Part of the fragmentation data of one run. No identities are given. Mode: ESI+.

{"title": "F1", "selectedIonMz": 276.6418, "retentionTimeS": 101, "masses": [110.0714,155.0910,167.0781,188.0673,212.1205,213.0859,223.1576,227.1138,232.1202,266.1251], "heights": [100,36,24,38,17,33,26,52,19,21]}

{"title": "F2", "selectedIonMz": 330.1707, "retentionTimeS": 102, "masses": [129.1005,132.0779,148.0606,155.1163,157.0962,167.1187,169.0979,171.1124,267.1397,271.1388], "heights": [50,26,64,25,28,85,32,100,64,57]}

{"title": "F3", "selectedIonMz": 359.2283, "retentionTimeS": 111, "masses": [116.0695,129.1027,136.0788,157.0964,171.1159,197.1297,211.1099,213.0907,229.1586,246.1453], "heights": [21,100,16,25,31,22,17,21,17,16]}

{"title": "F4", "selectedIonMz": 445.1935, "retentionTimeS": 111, "masses": [102.0581,130.0518,147.0766,173.1276,185.0928,195.0800,213.0872,240.1046,241.0785,258.1076], "heights": [35,100,53,21,25,19,19,23,20,39]}

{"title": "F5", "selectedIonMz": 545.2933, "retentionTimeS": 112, "masses": [130.0496,147.0766,171.0761,226.1185,227.0988,230.1128,231.0970,244.1294,245.1312,345.1765], "heights": [6,26,8,14,7,6,12,100,12,9]}

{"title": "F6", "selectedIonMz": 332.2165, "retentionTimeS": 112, "masses": [101.0691,141.0993,142.1222,143.1182,169.1338,170.0607,187.1439,188.1470,215.1404,245.1266], "heights": [10,11,34,9,9,9,100,14,9,8]}

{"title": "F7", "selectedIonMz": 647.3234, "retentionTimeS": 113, "masses": [143.1180,201.0900,215.1399,217.0807,235.0910,243.1340,275.0716,314.1716,315.1777,385.2410], "heights": [23,17,26,11,21,100,10,54,11,23]}

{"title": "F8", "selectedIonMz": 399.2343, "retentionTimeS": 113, "masses": [181.0968,209.0892,225.1281,227.1005,229.1586,251.1127,268.1435,286.1505,287.1545,399.2362], "heights": [9,15,9,8,14,12,13,100,11,28]}

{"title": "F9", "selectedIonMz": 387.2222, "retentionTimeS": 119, "masses": [129.1000,130.0559,131.0781,171.1142,175.1079,211.0690,229.1545,230.1572,258.1424,272.0486], "heights": [25,10,6,14,10,7,100,18,11,6]}

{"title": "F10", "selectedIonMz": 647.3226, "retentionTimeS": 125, "masses": [185.1625,203.1014,213.0824,226.1539,229.1178,231.0917,272.1561,342.1235,360.1422,512.2352], "heights": [44,89,38,38,100,70,38,48,50,36]}

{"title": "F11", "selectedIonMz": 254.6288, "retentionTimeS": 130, "masses": [110.0703,120.0771,138.0681,166.0598,181.1065,209.1052,223.1589,227.1133,234.1282,245.1356], "heights": [100,9,9,14,13,15,8,51,7,8]}

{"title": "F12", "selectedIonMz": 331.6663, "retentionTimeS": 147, "masses": [130.0494,148.0605,199.0705,221.1015,227.0641,227.1012,249.0991,250.1006,306.1180,307.1194], "heights": [23,9,9,32,10,11,79,9,100,16]}

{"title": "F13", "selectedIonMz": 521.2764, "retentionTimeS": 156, "masses": [110.0708,129.1014,201.1230,217.1165,227.1130,229.1195,245.1130,259.0929,314.1703,443.2118], "heights": [65,38,57,82,68,28,100,25,21,21]}

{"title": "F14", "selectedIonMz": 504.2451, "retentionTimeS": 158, "masses": [110.0720,147.0773,173.1284,203.0997,215.1408,233.1310,243.1347,244.1266,244.1611,245.1231], "heights": [25,37,50,41,42,28,28,100,21,22]}

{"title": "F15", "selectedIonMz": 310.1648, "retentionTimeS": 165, "masses": [104.0515,120.0803,129.1025,147.1119,217.1327,226.1539,244.1638,245.1298,245.1664,251.1177], "heights": [17,17,16,22,32,11,100,14,10,15]}

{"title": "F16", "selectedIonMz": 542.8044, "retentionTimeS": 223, "masses": [197.1281,212.1027,215.1404,229.1547,230.1145,263.1380,264.1416,296.1963,360.1917,361.1909], "heights": [38,46,17,20,21,90,19,30,100,17]}

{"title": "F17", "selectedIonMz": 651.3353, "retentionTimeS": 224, "masses": [167.0807,183.1471,184.1063,195.0746,212.1010,229.1539,230.1562,244.1305,309.1430,440.2537], "heights": [5,6,12,6,36,100,16,7,13,14]}

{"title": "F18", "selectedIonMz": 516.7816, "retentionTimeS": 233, "masses": [110.0699,116.0713,171.0759,219.0778,230.1131,245.1140,251.1499,348.2027,392.2295,461.2870], "heights": [38,70,79,100,36,69,39,61,34,49]}

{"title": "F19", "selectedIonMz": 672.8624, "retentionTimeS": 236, "masses": [199.1099,217.1345,230.1165,245.1144,298.1763,360.1911,397.2467,473.2787,496.3097,672.8573], "heights": [33,28,27,100,29,33,30,44,39,29]}

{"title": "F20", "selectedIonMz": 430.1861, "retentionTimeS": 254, "masses": [310.1520,345.6610,381.1860,381.7047,386.2023,394.1932,394.6978,395.1965,421.1844,430.1895], "heights": [18,18,27,12,14,100,32,16,10,59]}

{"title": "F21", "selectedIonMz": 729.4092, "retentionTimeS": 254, "masses": [199.1060,200.1374,227.1009,228.1316,342.1845,344.1780,456.2687,583.3232,584.3233,638.3469], "heights": [22,73,36,32,18,100,18,79,31,28]}

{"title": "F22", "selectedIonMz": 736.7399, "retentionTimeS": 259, "masses": [200.1386,211.1412,227.1053,228.1322,342.1925,344.1787,474.7346,475.2433,583.3152,666.0139], "heights": [72,16,34,38,16,100,21,17,60,27]}

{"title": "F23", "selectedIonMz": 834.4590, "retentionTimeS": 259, "masses": [227.1015,244.1267,245.1146,310.2040,326.2014,344.1741,583.3190,643.3483,724.4042,743.4030], "heights": [19,20,42,20,22,100,35,23,23,18]}

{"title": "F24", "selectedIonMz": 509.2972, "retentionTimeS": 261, "masses": [136.0744,183.1462,215.1340,229.1519,230.1580,245.1227,326.2132,349.1270,440.1937,459.2856], "heights": [26,43,30,100,28,52,31,26,23,27]}

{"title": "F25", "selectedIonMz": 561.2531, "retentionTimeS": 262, "masses": [394.1990,394.6949,430.1941,441.2180,477.2328,499.2227,511.7135,525.2684,525.7547,561.2550], "heights": [12,11,13,18,12,11,11,28,36,100]}

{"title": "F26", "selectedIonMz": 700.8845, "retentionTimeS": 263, "masses": [183.1497,211.1416,229.1527,286.1770,337.2243,383.2229,384.2321,399.2079,611.3447,644.0083], "heights": [23,26,99,22,18,100,16,23,27,16]}

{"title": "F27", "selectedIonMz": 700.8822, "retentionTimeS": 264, "masses": [155.0844,211.1472,229.1561,230.1568,259.1408,286.1728,302.1492,365.2170,383.2280,384.2285], "heights": [32,27,100,27,18,20,18,20,41,21]}

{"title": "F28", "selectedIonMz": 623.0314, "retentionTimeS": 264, "masses": [393.9731,413.9789,415.9710,455.9909,475.9956,477.9921,540.0081,541.0092,558.0195,623.0313], "heights": [26,12,15,22,21,35,100,15,33,95]}

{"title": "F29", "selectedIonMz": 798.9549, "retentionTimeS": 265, "masses": [211.1436,227.1074,263.1453,310.2120,344.1757,360.1914,459.2639,583.3246,638.3519,671.4075], "heights": [40,20,19,25,48,100,21,40,31,21]}

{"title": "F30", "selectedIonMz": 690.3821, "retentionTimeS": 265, "masses": [245.1136,246.1167,311.1678,314.1847,342.1820,360.1883,391.2283,427.2658,576.3198,583.3175], "heights": [100,15,11,16,17,17,12,17,11,23]}

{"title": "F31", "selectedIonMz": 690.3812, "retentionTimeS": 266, "masses": [211.1087,245.1117,342.1801,343.1930,417.7446,455.2642,537.2976,537.7896,583.3229,638.3566], "heights": [15,100,18,11,11,27,12,11,51,19]}

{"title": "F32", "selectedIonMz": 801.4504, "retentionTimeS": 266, "masses": [215.1369,245.1160,263.1442,344.1834,360.1900,361.1971,467.2766,550.0824,638.3429,671.4077], "heights": [18,27,31,33,100,60,20,17,21,19]}

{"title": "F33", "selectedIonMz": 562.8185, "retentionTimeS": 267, "masses": [129.0651,203.0981,217.1319,227.0993,344.1791,430.6971,475.7408,504.9163,525.2598,561.2451], "heights": [27,23,26,30,29,37,25,24,24,100]}

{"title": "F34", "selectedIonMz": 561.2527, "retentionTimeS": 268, "masses": [170.0573,229.1507,245.1198,272.1281,373.1838,430.1739,446.1973,517.7486,547.7571,561.2535], "heights": [14,15,15,14,14,13,14,15,16,100]}

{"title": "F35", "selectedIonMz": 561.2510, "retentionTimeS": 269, "masses": [136.0760,156.0896,171.1463,229.1577,235.1535,245.1282,441.2176,525.2638,525.7610,561.2485], "heights": [18,12,12,18,12,13,15,23,12,100]}

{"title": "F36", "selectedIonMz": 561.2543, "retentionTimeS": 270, "masses": [171.1479,263.1439,391.6891,441.2179,472.2895,476.2089,511.7159,547.2405,559.3427,561.2523], "heights": [15,13,8,16,11,9,8,11,9,100]}

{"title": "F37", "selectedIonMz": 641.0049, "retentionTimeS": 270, "masses": [97.0649,136.0742,229.1510,354.2092,388.1911,528.0977,538.7243,598.3071,602.0151,602.0646], "heights": [65,48,48,47,49,49,47,53,100,61]}

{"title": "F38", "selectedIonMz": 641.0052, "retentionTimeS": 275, "masses": [157.0428,157.0872,183.1466,229.1596,315.1427,327.2138,542.0099,602.0259,603.0269,611.3223], "heights": [17,20,18,27,30,22,26,100,36,17]}

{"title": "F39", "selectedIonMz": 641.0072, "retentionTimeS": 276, "masses": [188.9204,197.1093,229.1550,247.1543,287.1489,561.6443,602.0036,602.0314,620.8220,624.3091], "heights": [35,34,68,34,39,36,53,100,41,33]}

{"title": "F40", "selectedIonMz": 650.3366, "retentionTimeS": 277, "masses": [211.1509,213.1574,233.1233,297.1343,298.1539,325.1337,342.1928,502.1982,572.7922,621.0405], "heights": [20,30,19,100,22,27,19,19,19,23]}

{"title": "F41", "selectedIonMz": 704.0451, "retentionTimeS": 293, "masses": [151.1235,185.0081,245.9074,257.0323,312.9238,415.2510,484.2226,607.1061,607.2257,644.0133], "heights": [15,19,14,13,14,15,16,22,18,100]}

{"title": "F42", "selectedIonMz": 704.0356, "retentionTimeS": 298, "masses": [183.1491,233.1296,261.1310,329.2387,405.7005,462.7833,636.7423,644.0107,645.0151,646.0104], "heights": [11,12,13,11,11,11,10,100,18,12]}

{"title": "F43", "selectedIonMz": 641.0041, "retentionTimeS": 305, "masses": [99.9861,184.1575,201.0966,364.9559,390.9984,401.0283,461.2230,517.9986,586.0453,602.0159], "heights": [54,48,52,46,43,47,45,43,72,100]}

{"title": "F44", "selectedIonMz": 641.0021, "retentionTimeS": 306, "masses": [115.9566,281.0571,295.0728,319.0851,371.7808,518.0010,561.3182,602.0221,622.0362,641.0093], "heights": [27,32,26,27,31,32,40,100,34,62]}

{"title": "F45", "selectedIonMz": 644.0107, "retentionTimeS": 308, "masses": [165.0079,183.1174,366.8123,371.1448,384.0718,435.9743,460.9805,539.0505,631.0414,644.0081], "heights": [15,15,17,19,15,16,15,15,19,100]}

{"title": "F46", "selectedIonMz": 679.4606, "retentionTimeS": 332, "masses": [221.1022,244.8949,257.1306,309.1135,393.0514,489.0813,566.0089,616.4414,617.8381,679.4660], "heights": [12,16,20,15,15,14,17,12,12,100]}

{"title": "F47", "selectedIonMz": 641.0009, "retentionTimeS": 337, "masses": [318.8076,368.9648,442.9360,480.7867,534.1830,555.8897,580.3040,602.0253,603.0076,613.1577], "heights": [23,15,15,14,18,15,15,100,19,14]}

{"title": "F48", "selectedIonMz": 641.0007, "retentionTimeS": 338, "masses": [103.9859,116.0042,148.9554,224.1318,308.9998,437.1203,597.0652,602.0247,603.0471,623.0269], "heights": [90,100,55,83,47,53,49,94,54,56]}

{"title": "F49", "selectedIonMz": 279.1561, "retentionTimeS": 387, "masses": [139.0826,149.0006,149.0234,165.0347,171.0273,196.8522,201.0497,228.1284,233.1021,239.1398], "heights": [17,16,100,16,11,9,11,19,11,12]}

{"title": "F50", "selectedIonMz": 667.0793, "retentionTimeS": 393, "masses": [169.1312,393.9820,456.0246,539.9954,560.0251,567.2158,622.0278,622.1635,623.0331,624.0400], "heights": [5,4,6,6,4,6,100,4,18,10]}

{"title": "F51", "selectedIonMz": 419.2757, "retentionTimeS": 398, "masses": [164.0292,219.0216,243.8839,260.8443,293.0983,301.1573,313.9366,333.1708,416.1901,419.2758], "heights": [13,14,8,11,10,13,8,7,10,100]}

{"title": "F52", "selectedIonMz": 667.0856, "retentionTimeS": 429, "masses": [233.1654,266.1129,305.1329,309.9523,387.0230,499.2789,540.0048,613.9625,621.8760,622.0327], "heights": [8,9,10,9,10,8,9,9,8,100]}

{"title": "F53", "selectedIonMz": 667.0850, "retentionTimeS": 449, "masses": [140.0620,226.9180,266.9677,286.0833,352.2927,422.2484,476.0078,571.9827,622.0336,622.1091], "heights": [10,16,8,12,7,9,11,9,100,10]}

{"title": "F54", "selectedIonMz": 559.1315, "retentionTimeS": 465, "masses": [209.0322,223.0603,225.0469,258.9790,283.0361,285.0084,287.0092,356.0697,357.0591,373.1021], "heights": [46,100,56,52,48,69,35,39,76,55]}

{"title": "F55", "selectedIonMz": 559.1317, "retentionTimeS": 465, "masses": [140.9709,207.0443,226.0443,229.1495,284.0439,342.1844,355.0308,461.2662,491.2951,559.1249], "heights": [11,14,22,13,9,11,9,8,8,100]}

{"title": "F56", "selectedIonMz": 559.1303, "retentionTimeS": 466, "masses": [107.9733,173.0860,196.8596,223.0570,224.0594,225.0529,324.9998,357.0767,385.2238,559.1332], "heights": [9,9,9,18,9,13,9,13,10,100]}

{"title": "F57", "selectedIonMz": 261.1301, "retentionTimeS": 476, "masses": [111.0806,136.0697,156.0718,176.0800,261.1264], "heights": [17,22,21,14,100]}

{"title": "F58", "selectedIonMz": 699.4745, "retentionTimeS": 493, "masses": [164.9058,242.8569,264.8499,283.7919,302.8062,362.0602,528.6544,533.8607,558.9865,699.4819], "heights": [13,17,13,17,14,13,14,16,12,100]}

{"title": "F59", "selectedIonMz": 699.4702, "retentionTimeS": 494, "masses": [140.0406,175.1297,240.1015,270.0912,284.8348,385.2313,432.8012,441.2995,552.2971,696.3216], "heights": [62,73,56,78,97,55,100,98,68,87]}

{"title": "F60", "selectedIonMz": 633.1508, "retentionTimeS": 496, "masses": [223.0653,236.1669,286.0273,333.1622,343.0304,355.0677,357.0721,373.0973,503.0309,633.1496], "heights": [5,5,6,4,4,5,7,5,5,100]}

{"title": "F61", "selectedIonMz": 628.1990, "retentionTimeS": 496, "masses": [207.0329,223.0593,225.0450,266.9994,285.0084,286.0057,299.0588,355.0688,356.0732,357.0678], "heights": [24,100,50,56,57,32,91,90,59,31]}

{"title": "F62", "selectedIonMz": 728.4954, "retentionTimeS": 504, "masses": [181.0944,190.8931,227.0784,242.8434,322.9893,365.9691,563.4926,630.9930,666.8895,728.4936], "heights": [16,14,14,15,16,15,13,14,14,100]}

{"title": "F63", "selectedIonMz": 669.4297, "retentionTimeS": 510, "masses": [171.0754,190.8991,202.1019,342.7239,374.9600,566.5260,588.6974,622.0277,623.0425,669.4272], "heights": [25,17,18,17,16,19,21,85,19,100]}

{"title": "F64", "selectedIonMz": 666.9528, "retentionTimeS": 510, "masses": [217.1032,229.1517,279.1577,284.8125,385.1866,492.1552,611.0095,622.0320,623.0467,665.4365], "heights": [10,11,9,41,16,10,12,100,14,9]}

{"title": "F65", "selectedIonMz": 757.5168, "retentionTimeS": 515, "masses": [227.0980,233.1765,282.8236,344.7682,446.0964,477.4108,518.2630,565.5215,596.1313,757.5230], "heights": [19,23,23,17,18,19,18,21,19,100]}

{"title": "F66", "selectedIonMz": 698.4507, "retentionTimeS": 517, "masses": [190.9021,196.0552,299.0489,322.9638,410.0364,476.9984,487.6842,528.2977,645.8540,698.4480], "heights": [20,13,12,13,17,15,13,16,12,100]}

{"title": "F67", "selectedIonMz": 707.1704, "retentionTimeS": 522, "masses": [149.0349,266.9973,282.0554,287.0010,299.0393,343.0234,355.0665,357.0726,617.9256,707.1733], "heights": [4,4,6,5,4,6,5,5,5,100]}

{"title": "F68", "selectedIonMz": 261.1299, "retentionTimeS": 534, "masses": [162.1012,174.8609,186.0514,199.0700,232.8613,259.1199,261.1313], "heights": [10,11,15,11,11,4,100]}

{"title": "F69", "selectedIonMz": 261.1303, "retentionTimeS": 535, "masses": [96.0842,107.0607,186.0443,202.1220,204.1245,207.0360,220.1210,243.1156,261.1268], "heights": [11,9,7,5,4,9,7,6,100]}

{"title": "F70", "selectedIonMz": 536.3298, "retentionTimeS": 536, "masses": [147.1159,253.0397,281.2929,282.2757,309.1024,365.1676,366.1221,366.1700,446.8179,453.7992], "heights": [14,63,13,27,100,46,17,15,14,15]}

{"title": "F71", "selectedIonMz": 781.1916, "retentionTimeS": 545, "masses": [148.9301,167.0564,225.0410,267.9974,301.0610,355.0718,356.0695,357.0683,431.0868,781.1834], "heights": [7,7,10,9,7,9,7,7,8,100]}

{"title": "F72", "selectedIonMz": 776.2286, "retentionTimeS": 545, "masses": [223.0659,281.0515,299.0633,341.0167,355.0703,357.0700,359.0253,360.0209,416.0358,429.0926], "heights": [43,29,55,32,100,22,31,23,20,23]}

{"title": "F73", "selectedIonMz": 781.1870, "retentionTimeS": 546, "masses": [224.0641,225.0453,268.9885,282.0429,343.0093,355.0657,356.0730,357.0702,360.0284,781.1851], "heights": [9,11,7,10,8,12,15,10,7,100]}

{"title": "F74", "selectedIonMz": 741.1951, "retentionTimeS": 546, "masses": [167.0563,239.0918,281.0508,282.0511,299.0643,300.0602,341.0214,359.0292,360.0339,415.0378], "heights": [44,68,69,37,100,39,38,37,29,42]}

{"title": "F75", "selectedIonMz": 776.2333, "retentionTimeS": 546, "masses": [223.0629,225.0466,267.0033,281.0518,285.0083,299.0604,341.0169,355.0721,359.0404,371.1007], "heights": [44,17,16,22,16,19,20,100,16,33]}

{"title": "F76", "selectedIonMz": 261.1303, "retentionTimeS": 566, "masses": [99.9664,130.0594,148.1180,158.1355,169.8576,215.0890,246.1048,259.1226,261.1268], "heights": [13,12,9,10,13,11,10,7,100]}

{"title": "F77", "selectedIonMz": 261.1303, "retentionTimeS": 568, "masses": [134.0545,150.0648,154.0771,178.9632,186.1136,192.1213,201.1016,228.8868,259.1094,261.1326], "heights": [6,8,17,10,6,8,5,3,7,100]}

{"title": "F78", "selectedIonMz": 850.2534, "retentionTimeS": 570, "masses": [223.0618,281.0530,299.0630,355.0692,356.0686,357.0680,359.0284,371.1041,429.0853,430.0943], "heights": [23,17,27,100,29,18,17,27,23,14]}

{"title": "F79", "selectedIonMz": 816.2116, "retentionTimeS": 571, "masses": [147.0633,221.0853,225.0433,239.0951,281.0504,285.0065,299.0602,300.0609,355.0703,357.0708], "heights": [29,29,28,60,58,40,79,21,100,50]}

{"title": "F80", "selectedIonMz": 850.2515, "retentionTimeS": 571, "masses": [223.0635,285.0039,299.0555,341.0208,355.0680,356.0728,357.0699,359.0284,371.1028,429.0917], "heights": [19,17,18,20,100,16,20,27,15,22]}

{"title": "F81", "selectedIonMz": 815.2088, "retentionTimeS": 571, "masses": [225.0419,239.0947,281.0491,285.0068,299.0583,341.0144,355.0717,356.0694,357.0565,359.0277], "heights": [55,26,65,48,100,32,83,28,63,47]}

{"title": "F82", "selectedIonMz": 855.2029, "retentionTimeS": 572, "masses": [207.0846,296.0984,299.0669,340.9937,355.0679,357.0724,359.0252,361.0221,372.0932,855.2058], "heights": [17,18,22,17,44,39,49,32,17,100]}

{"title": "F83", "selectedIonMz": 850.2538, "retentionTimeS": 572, "masses": [223.0634,276.0005,297.0821,299.0607,321.1451,355.0713,356.0749,359.0238,371.0974,445.1200], "heights": [54,24,30,51,22,100,61,27,74,26]}

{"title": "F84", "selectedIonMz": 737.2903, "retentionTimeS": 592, "masses": [189.1105,226.9705,243.8864,341.1571,345.1321,430.1762,457.2611,569.3822,570.3829,735.4647], "heights": [6,5,5,5,4,6,12,100,17,11]}

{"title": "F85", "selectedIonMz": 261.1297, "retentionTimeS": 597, "masses": [112.0489,126.9705,137.0723,152.9599,184.1467,212.8937,228.9060,230.8586,244.1212,261.1318], "heights": [9,7,7,6,9,8,10,6,7,100]}

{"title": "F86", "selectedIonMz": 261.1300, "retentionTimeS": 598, "masses": [113.0717,168.0067,175.0878,179.9589,217.1646,220.8629,230.8790,231.9056,259.1860,261.1291], "heights": [9,10,9,7,6,8,6,12,12,100]}

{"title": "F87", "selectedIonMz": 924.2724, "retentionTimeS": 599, "masses": [285.0121,299.0569,341.0162,355.0724,357.0660,359.0279,371.0970,372.0986,429.0891,430.0881], "heights": [24,22,33,100,20,39,56,18,25,38]}

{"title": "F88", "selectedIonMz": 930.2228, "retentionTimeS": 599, "masses": [225.0408,281.0508,355.0664,356.0706,357.0595,359.0631,371.1037,429.0961,430.0840,930.2149], "heights": [22,21,68,55,35,29,22,23,20,100]}

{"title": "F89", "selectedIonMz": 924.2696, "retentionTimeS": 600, "masses": [223.0630,281.0507,299.0618,341.0146,355.0707,356.0634,357.0701,359.0302,371.1030,429.0953], "heights": [16,15,21,12,100,30,10,27,43,24]}

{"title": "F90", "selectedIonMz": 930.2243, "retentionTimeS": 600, "masses": [267.0030,299.0610,301.0598,343.0060,355.0686,356.0628,358.0701,360.0307,361.0257,930.2178], "heights": [29,37,28,25,33,26,35,22,23,100]}

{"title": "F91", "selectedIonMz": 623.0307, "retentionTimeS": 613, "masses": [393.9669,413.9847,415.9636,455.9860,475.9884,477.9856,540.0082,541.0132,558.0190,623.0323], "heights": [22,12,11,12,20,25,73,11,26,100]}

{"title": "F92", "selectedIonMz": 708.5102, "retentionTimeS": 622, "masses": [383.1421,495.2626,496.2700,551.3234,552.3259,607.3876,608.3934,663.4545,664.4525,664.4963], "heights": [15,100,18,66,34,88,51,44,15,14]}

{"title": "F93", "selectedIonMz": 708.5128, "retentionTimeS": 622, "masses": [439.2232,495.2667,496.2773,551.3363,552.3309,607.3981,608.3903,663.4408,664.4536,664.4782], "heights": [19,100,43,89,43,73,60,37,17,18]}

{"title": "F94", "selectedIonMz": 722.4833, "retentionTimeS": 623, "masses": [192.9190,495.2648,496.3219,551.3156,607.3906,664.4553,685.4364,686.4421,720.4706,720.4911], "heights": [5,12,4,13,6,7,100,9,5,5]}

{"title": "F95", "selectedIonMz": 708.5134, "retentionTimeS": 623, "masses": [439.2051,440.2033,495.2641,496.2708,551.3362,552.3335,607.3907,608.3837,663.4481,664.5309], "heights": [30,22,100,33,92,23,37,27,49,15]}

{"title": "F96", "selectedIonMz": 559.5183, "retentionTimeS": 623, "masses": [138.9896,144.0620,162.9116,166.8780,221.1201,225.1171,226.9448,255.9722,266.8413,397.1330], "heights": [80,100,68,57,70,83,62,60,60,75]}

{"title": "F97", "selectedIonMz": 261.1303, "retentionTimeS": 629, "masses": [105.9606,130.0527,132.9863,141.9549,184.0862,190.9665,194.8708,202.1352,230.8592,261.1266], "heights": [11,12,6,6,10,10,7,7,10,100]}

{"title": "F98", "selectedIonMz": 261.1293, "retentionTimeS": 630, "masses": [126.9669,135.9919,150.0019,175.0333,205.0985,220.8816,251.9103,261.1313], "heights": [6,11,5,9,8,6,6,100]}

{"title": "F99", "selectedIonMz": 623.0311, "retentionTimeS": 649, "masses": [274.9319,276.9566,393.9732,422.9766,455.9850,469.2760,477.9978,540.0061,558.0485,623.0348], "heights": [25,25,22,24,31,21,21,100,21,64]}

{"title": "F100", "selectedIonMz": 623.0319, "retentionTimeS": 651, "masses": [181.9524,311.9374,331.9551,393.9734,415.9805,478.0005,478.9940,540.0142,545.0386,623.0282], "heights": [27,35,36,42,26,31,28,83,26,100]}

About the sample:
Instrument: maXis
Study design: Oculina patagonica corals and the pathogens Vibrio mediterranei and Vibrio coralliilyticus were studied alone and together, in petri-dish cultures and in coral experiments at 20 and 28 °C. Corals were uninfected, infected, or exposed to vibrios enclosed in dialysis membranes. The aim was to see how Vibrio competition changes coral metabolomes.
Method: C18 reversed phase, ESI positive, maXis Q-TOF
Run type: medium control
Title: Metabolomes from O. patagonica - V. mediterranei - V. coralliilyticus co-cultures
MassIVE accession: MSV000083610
